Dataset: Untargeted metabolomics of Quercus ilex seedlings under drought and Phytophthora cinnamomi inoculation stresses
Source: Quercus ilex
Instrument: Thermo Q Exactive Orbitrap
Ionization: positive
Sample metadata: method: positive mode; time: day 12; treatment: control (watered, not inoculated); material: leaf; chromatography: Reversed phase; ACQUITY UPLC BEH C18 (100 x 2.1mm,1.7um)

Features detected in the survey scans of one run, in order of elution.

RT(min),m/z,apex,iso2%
6.54,155.143,2.8e6,-
6.54,147.117,1.9e6,-
6.54,377.289,1.8e6,-
6.54,481.167,1.8e6,-
6.54,559.271,1.8e6,-
6.54,549.253,1.7e6,-
6.54,195.135,1.7e6,-
6.54,423.234,1.2e6,-
6.55,401.287,9.7e6,-
6.55,441.172,2.9e6,-
6.55,371.206,2.7e6,-
6.55,441.209,1.9e6,-
6.55,509.199,1.6e6,-
6.55,559.235,1.6e6,-
6.55,541.225,1.5e6,-
6.55,436.217,1.4e6,-
6.55,219.101,1.4e6,-
6.57,489.230,9.2e6,-
6.57,490.227,8.6e6,-
6.57,576.409,3.1e6,-
6.57,455.189,3.0e6,-
6.57,335.133,2.3e6,-
6.57,167.070,2.1e6,-
6.57,531.219,2.1e6,-
6.57,145.086,2.0e6,-
6.57,467.249,1.8e6,-
6.57,349.149,1.6e6,-
6.57,293.101,1.3e6,-
6.57,554.427,1.3e6,-
6.57,559.178,1.2e6,-
6.57,249.110,1.2e6,-
6.57,526.263,1.1e6,-
6.58,147.044,3.7e6,-
6.58,501.230,2.6e6,-
6.58,479.248,2.1e6,-
6.58,277.717,1.1e6,-
6.59,123.117,8.0e6,-
6.59,109.101,7.3e6,-
6.59,127.111,5.8e6,-
6.59,201.148,4.0e6,-
6.59,151.111,3.3e6,-
6.59,165.127,2.8e6,-
6.59,361.294,2.3e6,-
6.59,109.065,2.0e6,-
6.59,575.431,1.8e6,-
6.59,309.096,1.7e6,-
6.59,343.284,1.4e6,-
6.59,271.085,1.3e6,-
6.59,345.154,1.3e6,-
6.59,307.263,1.1e6,-
6.60,809.621,5.4e6,17
6.60,424.761,4.8e6,-
6.60,423.256,4.5e6,-
6.60,90.506,3.9e6,-
6.60,88.063,3.7e6,-
6.60,439.269,3.6e6,-
6.60,90.508,3.4e6,-
6.60,88.065,3.2e6,-
6.60,99.199,2.8e6,-
6.60,837.652,2.3e6,-
6.60,419.329,2.0e6,-
6.60,88.175,1.6e6,-
6.60,88.177,1.6e6,-
6.60,551.269,1.6e6,-
6.60,427.756,1.6e6,-
6.60,90.619,1.5e6,-
6.60,90.617,1.5e6,-
6.60,830.550,1.4e6,-
6.60,215.127,1.2e6,-
6.60,449.767,1.1e6,-
6.62,179.143,8.5e6,-
6.63,250.078,9.2e6,-
6.63,523.274,7.0e6,-
6.63,501.194,2.4e6,-
6.63,295.102,2.2e6,-
6.63,540.301,1.9e6,-
6.63,509.885,1.8e6,-
6.63,389.180,1.7e6,-
6.63,943.376,1.7e6,-
6.63,496.238,1.6e6,-
6.63,259.082,1.3e6,-
6.63,353.159,1.2e6,-
6.63,545.153,1.1e6,-
6.65,545.256,8.1e6,6
6.65,496.159,3.7e6,-
6.65,441.173,3.5e6,-
6.65,514.112,1.7e6,-
6.65,401.179,1.7e6,-
6.65,452.191,1.6e6,-
6.65,469.338,1.3e6,-
6.66,249.146,9.0e6,-
6.66,107.085,7.9e6,-
6.66,359.148,3.7e6,-
6.66,501.230,3.5e6,-
6.66,609.230,2.5e6,-
6.66,395.793,2.4e6,-
6.66,389.159,2.3e6,-
6.66,361.164,2.1e6,-
6.66,491.320,2.0e6,-
6.66,244.190,1.7e6,-
